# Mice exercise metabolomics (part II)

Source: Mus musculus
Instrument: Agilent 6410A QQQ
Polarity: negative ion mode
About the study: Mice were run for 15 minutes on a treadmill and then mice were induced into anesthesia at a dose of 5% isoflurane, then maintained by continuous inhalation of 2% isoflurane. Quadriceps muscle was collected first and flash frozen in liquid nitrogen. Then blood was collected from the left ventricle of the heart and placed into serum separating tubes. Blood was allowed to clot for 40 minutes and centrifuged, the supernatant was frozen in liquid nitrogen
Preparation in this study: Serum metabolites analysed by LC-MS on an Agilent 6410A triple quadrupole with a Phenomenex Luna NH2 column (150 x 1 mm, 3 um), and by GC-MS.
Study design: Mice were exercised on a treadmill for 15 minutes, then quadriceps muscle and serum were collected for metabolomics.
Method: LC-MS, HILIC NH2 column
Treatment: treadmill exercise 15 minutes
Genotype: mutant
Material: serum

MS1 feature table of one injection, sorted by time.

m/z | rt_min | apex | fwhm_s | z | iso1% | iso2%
160.843 | 24.31 | 1.0e3 | 9 | - | - | -
199.809 | 24.31 | 9.7e2 | 99 | - | - | -
380.905 | 24.31 | 9.4e2 | 7 | - | - | -
442.870 | 24.31 | 8.2e2 | 44 | - | - | -
233.926 | 24.33 | 3.2e3 | 11 | - | - | -
116.966 | 24.33 | 8.8e2 | 48 | - | - | -
289.915 | 24.33 | 8.7e2 | 14 | - | - | -
276.938 | 24.35 | 1.1e3 | 20 | - | - | -
186.981 | 24.35 | 9.0e2 | 12 | - | - | -
331.917 | 24.35 | 8.3e2 | 9 | - | - | -
261.063 | 24.36 | 9.5e2 | 18 | - | - | -
191.021 | 24.36 | 9.3e2 | 8 | - | - | -
249.043 | 24.38 | 1.5e3 | 15 | - | - | -
534.812 | 24.38 | 8.8e2 | 61 | 1 | 43 | -
174.961 | 24.41 | 2.7e3 | 12 | - | - | -
440.875 | 24.43 | 1.8e3 | 56 | - | - | -
197.814 | 24.43 | 1.6e3 | 8 | - | - | -
255.239 | 24.45 | 2.6e3 | 12 | - | - | -
310.906 | 24.45 | 1.9e3 | 31 | - | - | -
257.931 | 24.45 | 1.8e3 | 9 | - | - | -
259.925 | 24.45 | 1.5e3 | 15 | - | - | -
313.914 | 24.45 | 1.3e3 | 26 | - | - | -
198.961 | 24.45 | 9.8e2 | 5 | - | - | -
370.873 | 24.45 | 9.2e2 | 33 | - | - | -
287.919 | 24.46 | 1.7e3 | 12 | - | - | -
157.129 | 24.46 | 1.2e3 | 31 | - | - | -
398.867 | 24.46 | 9.4e2 | 53 | - | - | -
199.809 | 24.46 | 7.9e2 | 28 | - | - | -
364.895 | 24.48 | 2.2e3 | 12 | - | - | -
272.890 | 24.48 | 1.3e3 | 29 | - | - | -
372.974 | 24.48 | 9.8e2 | 25 | - | - | -
143.114 | 24.48 | 8.0e2 | 12 | - | - | -
136.941 | 24.50 | 3.5e3 | 29 | - | - | -
289.911 | 24.50 | 8.8e2 | 26 | - | - | -
186.977 | 24.51 | 8.7e2 | 21 | - | - | -
337.899 | 24.53 | 1.9e3 | 5 | - | - | -
156.951 | 24.53 | 1.3e3 | 15 | - | - | -
260.922 | 24.53 | 1.0e3 | 18 | - | - | -
487.288 | 24.53 | 8.4e2 | 24 | - | - | -
249.040 | 24.55 | 1.5e3 | 12 | - | - | -
